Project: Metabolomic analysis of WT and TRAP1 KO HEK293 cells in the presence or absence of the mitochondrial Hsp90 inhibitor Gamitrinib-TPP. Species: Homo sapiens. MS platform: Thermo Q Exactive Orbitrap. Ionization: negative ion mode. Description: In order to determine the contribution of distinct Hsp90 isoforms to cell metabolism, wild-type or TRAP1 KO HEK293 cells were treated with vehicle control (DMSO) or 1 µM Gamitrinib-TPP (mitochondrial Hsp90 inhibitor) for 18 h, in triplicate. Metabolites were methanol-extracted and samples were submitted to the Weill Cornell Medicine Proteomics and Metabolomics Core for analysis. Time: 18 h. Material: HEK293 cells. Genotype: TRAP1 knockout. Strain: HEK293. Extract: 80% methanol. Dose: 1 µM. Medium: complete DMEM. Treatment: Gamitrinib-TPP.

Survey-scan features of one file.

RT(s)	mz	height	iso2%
569	285.046	6.3e4	-
569	310.902	5.9e4	-
569	174.962	4.8e4	-
569	220.945	4.4e4	-
569	371.137	3.2e4	-
571	286.974	7.6e4	-
571	214.049	7.6e4	-
571	209.934	7.0e4	-
571	234.922	3.0e4	-
571	216.046	2.6e4	-
571	246.110	2.6e4	-
571	163.061	2.6e4	-
572	99.006	2.7e5	-
572	244.067	2.1e5	-
572	102.056	9.6e4	-
572	262.955	8.1e4	-
572	368.977	4.4e4	-
572	323.096	4.1e4	-
572	314.982	3.2e4	-
572	236.953	3.1e4	-
572	227.077	3.0e4	-
572	352.946	2.5e4	-
572	270.935	2.4e4	-
573	232.925	3.2e5	-
573	235.954	3.1e5	-
573	210.932	2.8e5	-
573	154.947	2.7e5	-
573	174.955	2.2e5	-
573	246.981	2.0e5	-
573	194.906	1.9e5	-
573	241.093	1.6e5	-
573	286.912	1.2e5	-
573	313.931	8.7e4	-
573	142.996	6.7e4	-
573	145.062	6.5e4	-
573	292.946	6.4e4	-
573	234.976	6.1e4	-
573	178.072	5.9e4	-
573	288.909	5.7e4	-
573	218.963	4.4e4	-
573	272.883	3.9e4	-
575	173.957	3.2e5	-
575	181.010	1.7e5	-
575	204.971	1.2e5	-
575	135.045	1.2e5	-
575	233.978	6.4e4	-
575	233.924	4.4e4	-
575	270.943	2.7e4	-
575	228.018	2.5e4	-
575	201.088	2.4e4	-
576	328.984	1.2e5	-
576	336.964	5.1e4	-
576	336.899	4.2e4	-
576	302.948	3.9e4	-
576	276.932	2.9e4	-
577	340.924	3.4e4	-
577	239.097	3.3e4	-
577	205.083	3.1e4	-
577	211.931	2.7e4	-
577	132.954	2.7e4	-
577	239.140	2.4e4	-
579	195.906	3.5e4	-
579	369.121	2.4e4	-
579	169.051	2.3e4	-
580	206.067	5.2e4	-
583	222.135	8.3e4	-
583	142.026	4.0e4	-
583	137.941	2.6e4	-
585	175.072	6.8e4	-
585	344.958	4.7e4	-
585	168.030	3.4e4	-
585	130.040	2.5e4	-
587	141.012	9.0e4	-
587	383.114	8.7e4	-
587	252.066	6.2e4	-
587	485.003	3.5e4	-
587	159.030	2.9e4	-
587	153.056	2.3e4	-
588	116.973	2.7e5	-
588	181.029	2.0e5	-
588	263.013	1.9e5	-
588	141.012	7.7e4	-
588	180.066	7.3e4	-
588	209.004	6.0e4	-
588	306.026	5.5e4	-
588	278.987	4.3e4	-
588	217.018	2.9e4	-
588	196.029	2.6e4	-
588	362.982	2.5e4	-
588	369.099	2.4e4	-
589	345.016	1.5e5	-
589	143.021	1.1e5	-
589	403.000	8.2e4	-
589	410.988	7.7e4	-
589	328.045	3.9e4	-
589	115.023	3.1e4	-
589	492.991	3.0e4	-
589	410.048	2.9e4	-
589	343.050	2.4e4	-
590	198.976	6.3e4	-
590	140.973	2.7e4	-
590	525.013	2.5e4	-
590	101.021	2.4e4	-
592	246.042	1.2e5	-
592	365.032	1.1e5	-
592	215.019	6.2e4	-
592	179.045	5.8e4	-
592	280.978	4.7e4	-
592	142.025	3.9e4	-
592	214.951	3.8e4	-
593	261.059	3.0e5	-
593	387.026	2.3e5	-
593	118.970	1.2e5	-
593	469.030	7.7e4	-
593	211.040	5.9e4	-
593	419.058	3.6e4	-
593	122.033	3.4e4	-
593	283.041	3.1e4	-
593	426.961	3.0e4	-
593	89.002	2.8e4	-
594	285.083	2.2e5	-
594	153.017	1.9e5	-
594	320.997	1.5e5	-
594	201.038	1.4e5	-
594	171.027	1.1e5	-
594	343.062	7.1e4	-
594	427.019	5.4e4	-
594	258.982	4.8e4	-
594	443.010	4.6e4	-
594	256.236	3.9e4	-
594	282.958	3.8e4	-
594	298.990	3.5e4	-
594	291.008	3.4e4	-
594	169.051	2.7e4	-
596	222.044	1.3e5	-
596	140.986	1.2e5	-
596	178.973	8.2e4	-
596	337.054	8.2e4	-
596	307.084	6.6e4	-
596	235.020	4.8e4	-
596	217.019	4.2e4	-
596	260.975	3.8e4	-
596	129.970	3.4e4	-
596	299.098	2.8e4	-
596	425.053	2.8e4	-
596	132.946	2.7e4	-
596	215.056	2.5e4	-
597	116.929	1.6e5	-
597	215.022	1.4e5	-
597	238.994	1.3e5	-
597	277.033	1.1e5	-
597	321.068	5.1e4	-
597	352.105	4.7e4	-
597	243.049	3.9e4	-
597	187.061	2.7e4	-
598	403.083	1.2e5	-
598	360.087	7.7e4	-
598	449.108	4.1e4	-
598	155.010	3.3e4	-
598	294.057	2.4e4	-
599	215.044	1.5e5	-
599	215.041	1.2e5	-
599	179.063	1.0e5	-
599	402.108	6.3e4	-
599	215.047	6.0e4	-
599	217.041	3.1e4	-
599	474.132	2.7e4	-
599	143.010	2.4e4	-
601	95.014	1.8e5	-
601	458.075	7.7e4	-
601	119.039	5.5e4	-
601	214.948	3.6e4	-
601	113.028	3.3e4	-
602	316.050	1.2e5	-
602	212.055	1.0e5	-
602	288.051	5.7e4	-
602	436.081	5.5e4	-
602	332.024	5.2e4	-
602	398.053	4.8e4	-
602	179.014	4.2e4	-
602	529.123	4.2e4	-
603	376.071	2.1e5	-
603	211.084	7.7e4	-
603	244.982	6.5e4	-
603	408.162	5.6e4	-
603	260.980	4.7e4	-
603	370.054	4.4e4	-
603	248.973	4.4e4	-
603	392.046	4.0e4	-
603	220.083	3.8e4	-
603	347.075	3.7e4	-
603	171.041	3.7e4	-
604	190.072	1.5e5	-
604	179.048	1.5e5	-
604	234.047	1.1e5	-
604	250.021	9.2e4	-
604	273.121	6.5e4	-
604	403.071	5.0e4	-
604	272.074	3.9e4	-
604	366.119	3.9e4	-
